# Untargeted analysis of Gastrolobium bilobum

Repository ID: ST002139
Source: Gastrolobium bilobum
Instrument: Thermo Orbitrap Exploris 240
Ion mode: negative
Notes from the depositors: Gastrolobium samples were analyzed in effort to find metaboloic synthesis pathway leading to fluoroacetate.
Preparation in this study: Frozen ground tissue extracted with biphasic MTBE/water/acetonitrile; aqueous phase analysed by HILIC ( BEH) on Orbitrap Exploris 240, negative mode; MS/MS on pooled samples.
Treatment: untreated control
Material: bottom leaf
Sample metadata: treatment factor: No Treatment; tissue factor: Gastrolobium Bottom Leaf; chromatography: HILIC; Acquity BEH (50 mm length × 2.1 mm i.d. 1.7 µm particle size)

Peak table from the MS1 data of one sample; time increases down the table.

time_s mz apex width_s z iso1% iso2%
81 162.893 5.4e4 5 - - -
81 453.198 1.7e5 1 - - -
81 348.859 8.5e4 5 - - -
81 281.052 4.7e4 2 - - -
81 159.887 6.5e4 12 - - -
81 163.840 5.2e4 8 - - -
81 188.861 1.1e5 9 - - -
81 463.219 2.4e5 2 1 33 -
81 144.943 5.0e4 8 - - -
81 243.899 7.3e4 3 - - -
81 391.115 6.7e4 2 - - -
81 182.978 5.6e4 2 - - -
81 159.879 5.0e4 9 - - -
81 191.855 4.1e5 13 - - -
81 248.080 3.5e5 2 2 24 -
81 185.866 2.1e5 7 - - -
81 191.932 6.3e4 3 - - -
82 197.852 7.1e4 11 - - -
82 325.184 5.2e4 2 - - -
82 192.841 5.1e4 1 - - -
82 103.004 5.5e5 2 - - -
82 497.167 1.2e5 1 - - -
82 316.739 9.9e4 7 - - -
82 215.880 5.2e4 5 - - -
82 266.919 1.3e5 2 - - -
82 172.831 8.9e4 9 - - -
82 174.012 7.1e4 2 - - -
82 267.848 7.1e4 2 - - -
82 226.909 6.0e4 2 - - -
82 154.996 6.0e4 2 - - -
82 278.052 5.7e4 2 - - -
82 321.904 5.6e4 8 - - -
82 176.905 5.3e4 1 - - -
82 358.136 5.2e4 1 - - -
82 449.203 5.0e4 3 - - -
82 467.214 4.7e4 1 - - -
82 199.887 2.0e5 2 - - -
82 126.881 1.2e5 5 - - -
82 184.890 6.2e4 6 - - -
82 328.089 6.1e4 2 - - -
82 378.869 6.0e4 1 - - -
82 271.921 5.8e4 4 - - -
82 197.890 5.2e5 3 - - -
82 212.881 2.9e5 2 1 12 -
82 172.868 2.3e5 5 - - -
82 274.950 1.3e5 1 - - -
82 517.193 8.8e4 1 - - -
82 300.927 6.1e4 2 - - -
82 270.915 6.1e4 2 - - -
82 190.859 6.1e4 7 - - -
82 441.198 6.0e4 2 - - -
82 184.907 5.7e4 1 - - -
82 171.986 5.7e4 2 - - -
82 170.871 3.8e5 5 - - -
82 239.900 3.4e5 2 - - -
82 492.172 3.2e5 1 1 25 -
82 232.939 3.0e5 1 - - -
82 222.910 2.1e5 1 - - -
82 271.005 2.0e5 2 - - -
82 249.929 1.8e5 1 - - -
82 268.920 1.1e5 1 - - -
82 465.153 1.0e5 1 - - -
82 186.934 8.8e4 2 - - -
82 241.072 7.5e4 2 - - -
82 190.888 7.1e4 12 - - -
82 458.188 6.4e4 1 - - -
82 275.880 5.8e4 7 - - -
82 176.817 5.6e4 12 - - -
83 475.182 4.9e5 1 1 23 -
83 261.025 3.7e5 2 - - -
83 297.119 3.0e5 2 1 11 -
83 224.908 2.1e5 2 - - -
83 339.130 1.6e5 1 - - -
83 349.867 1.2e5 6 - - -
83 225.044 8.1e4 2 - - -
83 128.878 7.3e4 3 - - -
83 267.035 6.5e4 3 - - -
83 57.035 6.5e4 4 - - -
83 289.087 5.6e4 1 - - -
83 281.950 5.2e4 7 - - -
83 339.838 3.5e5 8 - - -
83 210.041 2.6e5 2 - - -
83 503.177 8.2e4 1 - - -
83 158.847 1.4e5 6 - - -
83 463.088 1.3e5 3 - - -
83 245.053 1.2e5 1 - - -
83 143.865 8.9e4 10 - - -
83 153.900 8.8e4 3 - - -
83 220.032 4.0e5 2 - - -
83 227.057 8.5e4 5 - - -
83 195.010 5.8e4 1 - - -
83 225.897 5.6e4 5 - - -
83 193.013 1.1e5 1 - - -
83 225.024 5.1e4 2 - - -
83 271.030 7.5e4 2 - - -
83 265.851 7.0e4 5 - - -
83 68.014 6.0e4 3 - - -
83 307.856 5.5e4 7 - - -
83 336.859 2.0e5 7 - - -
83 68.002 1.5e5 1 - - -
83 340.837 1.4e5 6 - - -
84 68.996 1.4e5 2 - - -
84 248.080 2.3e5 1 - - -
84 224.803 1.3e5 10 - - -
84 509.163 5.2e4 1 - - -
84 174.865 4.9e4 5 - - -
84 456.172 4.8e4 1 - - -
84 376.812 9.1e4 3 - - -
84 386.131 7.3e4 2 - - -
84 337.843 5.9e4 9 - - -
84 360.094 4.7e4 1 - - -
84 228.073 1.5e5 3 - - -
84 422.131 1.2e5 2 - - -
84 226.990 5.1e4 1 - - -
84 175.981 4.9e4 4 - - -
84 146.966 2.5e5 3 - - -
84 370.099 1.2e5 2 - - -
84 326.903 5.7e4 4 - - -
84 168.067 2.6e5 1 - - -
84 165.077 2.2e5 2 - - -
84 279.070 1.3e5 2 - - -
84 254.009 7.9e4 1 - - -
84 430.180 7.8e4 3 - - -
85 451.138 3.8e5 1 1 27 29
85 258.916 1.8e5 7 - - -
85 341.835 1.4e5 8 - - -
85 529.154 1.2e5 1 - - -
85 287.078 6.8e4 1 - - -
85 182.978 6.2e4 3 - - -
85 51.241 5.3e4 1 - - -
85 325.184 5.3e4 3 - - -
85 335.125 5.0e4 3 - - -
85 248.887 4.9e4 3 - - -
85 203.051 1.1e5 2 - - -
85 338.859 5.4e4 4 - - -
85 429.177 3.4e5 2 - - -
85 201.054 3.0e5 2 - - -
85 211.082 2.3e5 2 - - -
85 155.874 1.9e5 19 - - -
85 350.073 1.1e5 2 - - -
85 202.074 7.5e4 3 - - -
85 251.021 7.2e4 5 - - -
85 378.810 5.2e4 3 - - -
85 387.842 4.8e4 4 - - -
85 138.860 1.4e5 4 - - -
85 137.987 5.9e4 4 - - -
85 162.987 4.9e4 2 - - -
85 365.107 2.2e5 2 - - -
85 182.897 9.2e4 6 - - -
85 166.833 8.4e4 6 - - -
85 326.830 7.1e4 4 - - -
85 335.891 1.1e5 5 - - -
85 415.103 6.4e4 2 - - -
85 331.932 5.6e4 4 - - -
85 384.846 4.8e4 4 - - -
85 363.973 4.8e4 4 - - -
86 287.090 4.9e5 2 1 13 32
86 180.900 2.9e5 6 - - -
86 342.104 1.3e5 4 - - -
86 265.083 9.2e4 2 - - -
86 298.122 9.2e4 1 - - -
86 285.909 7.8e4 8 - - -
86 408.823 7.3e4 4 - - -
86 197.852 6.1e4 3 - - -
86 486.766 5.5e4 5 - - -
86 238.858 4.8e4 3 - - -
86 170.833 1.4e5 9 - - -
86 315.113 1.1e5 1 - - -
86 226.801 9.9e4 9 - - -
86 404.846 5.8e4 4 - - -
86 136.910 9.2e4 5 - - -
86 79.018 6.0e4 3 - - -
86 482.789 5.6e4 8 - - -
86 405.140 4.9e4 1 - - -
86 386.841 2.8e5 7 - - -
86 451.219 1.2e5 2 1 35 -
86 468.209 1.6e5 1 1 37 -
86 326.109 1.5e5 1 - - -
86 265.068 1.2e5 1 - - -
86 421.165 9.1e4 1 - - -
86 441.190 8.6e4 1 - - -
86 238.049 7.7e4 1 - - -
86 226.990 6.1e4 1 - - -
86 80.975 1.2e5 16 - - -
86 299.090 9.4e4 1 - - -
86 368.084 5.3e4 2 - - -
87 142.982 6.1e4 5 - - -
87 182.978 5.7e4 2 - - -
87 69.241 1.9e5 1 - - -
87 466.193 5.4e4 1 - - -
87 147.066 2.3e5 2 - - -
87 737.155 8.0e4 3 - - -
87 174.013 5.4e4 4 - - -
87 171.066 3.8e5 1 1 10 -
87 429.177 2.9e5 1 - - -
87 69.241 2.8e5 1 - - -
87 403.115 2.7e5 1 1 23 -
87 227.053 6.1e4 1 - - -
87 355.125 5.2e5 1 1 15 -
87 309.119 1.6e5 2 - - -
87 432.151 1.4e5 2 - - -
87 468.128 1.0e5 2 - - -
87 662.139 8.8e4 1 - - -
87 168.067 5.8e4 2 - - -
87 345.096 5.5e5 1 1 13 31
87 117.019 2.6e5 3 - - -
87 495.147 2.1e5 2 - - -
87 217.072 5.7e4 2 - - -
87 293.176 5.5e4 3 - - -
88 423.112 2.3e5 2 1 20 -
88 691.149 6.0e4 2 - - -
88 273.025 5.6e4 1 - - -
88 172.868 4.8e4 1 - - -
88 325.114 8.9e4 2 - - -
88 315.085 7.2e4 2 - - -
88 187.098 6.4e4 4 - - -
88 191.020 3.3e5 3 1 14 -
88 343.140 2.0e5 1 - - -
88 175.025 9.9e4 5 - - -
88 216.088 6.3e4 2 - - -
88 203.092 6.1e4 1 - - -
88 133.014 4.9e4 1 - - -
88 669.167 4.1e5 2 1 32 9
88 69.241 3.5e5 1 - - -
88 175.061 2.8e5 2 - - -
88 355.104 2.4e5 1 1 24 -
88 441.141 9.1e4 1 - - -
88 69.352 7.7e4 2 - - -
88 385.114 6.7e4 2 - - -
88 334.093 6.6e4 1 - - -
88 173.046 6.4e4 7 - - -
88 502.214 6.2e4 2 - - -
88 76.240 5.4e4 2 - - -
88 145.051 4.9e4 7 - - -
88 224.866 4.8e4 1 - - -
89 661.136 2.4e5 3 - - -
89 165.019 4.7e4 1 - - -
89 371.102 1.7e5 2 - - -
89 91.009 1.4e5 3 - - -
89 363.070 5.8e4 1 - - -
89 388.092 4.0e5 1 1 15 -
89 361.073 1.5e5 2 - - -
89 98.907 1.0e5 7 - - -
89 254.009 4.9e4 1 - - -
89 118.993 3.5e5 14 - - -
89 251.020 7.8e4 6 - - -
89 227.054 5.9e4 2 - - -
89 267.083 1.0e5 1 - - -
89 269.032 8.5e4 1 - - -
89 297.119 7.6e4 1 - - -
89 314.109 6.5e4 2 - - -
89 287.090 6.2e4 1 - - -
89 91.024 6.2e4 1 - - -
90 77.004 3.7e5 1 - - -
90 423.142 1.2e5 1 - - -
90 294.982 4.9e4 1 - - -
90 450.162 3.0e5 1 1 21 -
90 204.088 2.9e5 2 - - -
90 392.120 5.4e4 1 - - -
90 165.023 1.4e5 10 - - -
90 403.161 7.7e4 1 - - -
90 500.162 5.1e4 1 - - -
90 373.116 5.3e4 2 - - -
90 436.110 5.2e4 1 - - -
90 501.160 5.2e4 1 - - -
90 235.082 2.4e5 2 1 12 -
90 298.078 5.8e4 1 - - -
90 390.108 5.4e4 2 - - -
90 142.897 5.4e4 6 - - -
90 168.981 5.3e4 9 - - -
90 122.061 5.8e4 1 - - -
91 287.009 1.1e5 1 - - -
91 376.089 3.5e5 1 1 18 -
91 94.981 2.7e5 1 - - -
91 411.130 7.4e4 1 - - -
91 65.906 6.0e4 2 - - -
91 629.128 2.9e5 2 1 28 26
91 656.147 2.9e5 1 1 30 -
91 449.203 5.8e4 1 - - -
91 214.072 4.8e4 1 - - -
91 188.035 1.4e5 1 - - -
91 370.100 1.0e5 1 - - -
91 309.934 6.5e4 2 - - -
91 311.931 5.5e4 1 - - -
91 364.872 4.7e4 1 - - -
91 531.172 1.0e5 2 - - -
91 146.035 6.7e4 2 - - -
91 189.040 5.9e4 2 - - -
91 343.080 5.6e4 1 - - -
92 89.024 5.1e5 5 - - -
92 122.976 4.9e4 10 - - -
92 199.038 1.3e5 1 - - -
92 181.018 4.1e5 3 - - -
92 118.993 3.6e5 3 - - -
92 221.067 1.2e5 1 - - -
92 407.110 1.2e5 1 - - -
92 376.812 1.1e5 2 - - -
92 209.067 7.6e4 2 - - -
92 262.976 4.8e4 2 - - -
92 226.012 9.7e4 6 - - -
92 287.002 8.1e4 6 - - -
92 338.859 4.7e4 1 - - -
92 284.062 2.4e5 2 - - -
92 257.043 2.2e5 1 - - -
92 418.099 1.6e5 1 - - -
92 351.120 1.5e5 3 - - -
92 391.080 1.2e5 1 - - -
92 252.051 6.3e4 1 - - -
92 335.060 6.0e4 1 - - -
92 199.887 5.8e4 7 - - -
92 191.056 5.5e4 6 - - -
92 187.855 5.4e4 5 - - -
92 296.074 5.3e4 1 - - -
92 230.103 4.8e4 2 - - -
92 155.874 2.0e5 7 - - -
92 401.109 1.3e5 1 - - -
92 403.161 8.3e4 1 - - -
92 269.054 8.2e4 1 - - -
92 189.034 6.3e4 1 - - -
92 173.004 6.1e4 14 - - -
93 350.073 7.8e4 1 - - -
93 333.083 6.5e4 1 - - -
93 330.807 6.1e4 6 - - -
93 235.954 6.0e4 2 - - -
93 197.890 1.5e5 5 - - -
93 388.089 1.4e5 1 - - -
93 371.098 1.3e5 1 - - -
93 229.000 1.2e5 2 - - -
93 243.171 4.9e4 1 - - -
93 361.069 1.3e5 1 - - -
93 247.072 9.5e4 2 - - -
93 216.877 1.0e5 5 - - -
93 277.156 1.0e5 1 - - -
93 254.007 5.4e4 4 - - -
93 281.950 4.8e4 1 - - -
93 386.841 2.4e5 6 - - -
93 252.018 7.2e4 2 - - -
93 214.880 3.2e5 6 - - -
93 68.996 2.0e5 7 - - -
93 245.984 1.5e5 6 - - -
93 168.989 1.1e5 10 - - -
93 472.833 7.5e4 2 - - -
93 443.155 6.2e4 1 - - -
93 133.051 5.5e5 6 - - -
93 338.859 6.2e4 3 - - -
93 178.904 5.1e4 1 - - -
93 197.963 5.0e4 2 - - -
93 176.826 4.9e4 3 - - -
93 449.203 4.9e4 1 - - -
94 355.009 2.0e5 9 - - -
94 316.739 9.4e4 1 - - -
94 408.823 9.4e4 4 - - -
94 404.846 4.8e4 3 - - -
94 93.008 5.0e5 2 - - -
94 226.801 1.3e5 7 - - -
94 387.166 7.7e4 1 - - -
94 187.019 6.2e4 4 - - -
94 406.099 6.1e4 1 - - -
94 202.929 5.7e4 1 - - -
94 129.976 4.7e4 5 - - -
94 231.937 2.2e5 2 - - -
94 389.182 6.1e4 2 - - -
94 195.855 5.5e4 4 - - -
94 343.103 5.1e4 1 - - -
94 89.024 5.6e5 1 - - -
94 341.835 2.1e5 7 - - -
94 469.112 2.0e5 1 - - -
94 496.131 1.7e5 1 - - -
94 325.078 1.4e5 5 - - -
94 199.805 4.9e4 2 - - -
94 185.022 1.7e5 6 - - -
94 267.073 1.4e5 1 - - -
94 157.872 1.2e5 7 - - -
94 479.141 1.1e5 1 - - -
94 244.083 9.1e4 2 - - -
94 331.933 6.1e4 5 - - -
94 471.108 5.6e4 1 - - -
94 134.054 4.9e4 2 - - -
94 68.996 2.2e5 4 - - -
94 188.933 1.2e5 8 - - -
94 194.924 6.6e4 7 - - -
94 335.891 1.8e5 7 - - -
94 451.219 8.8e4 1 - - -
94 267.953 5.9e4 3 - - -
94 359.877 5.2e4 4 - - -
94 210.884 5.0e4 2 - - -
95 339.838 5.8e5 7 - - -
95 125.900 6.3e4 2 - - -
95 149.046 6.2e4 4 - - -
95 184.984 6.0e4 4 - - -
95 159.879 4.7e4 4 - - -
95 93.008 5.1e5 8 - - -
95 93.021 1.7e5 2 - - -
95 207.919 8.5e4 9 - - -
95 161.009 7.7e4 2 - - -
95 431.119 6.9e4 1 - - -
95 311.169 6.5e4 4 - - -
95 80.002 4.7e4 1 - - -
95 146.966 1.9e5 7 - - -
95 248.887 8.8e4 6 - - -
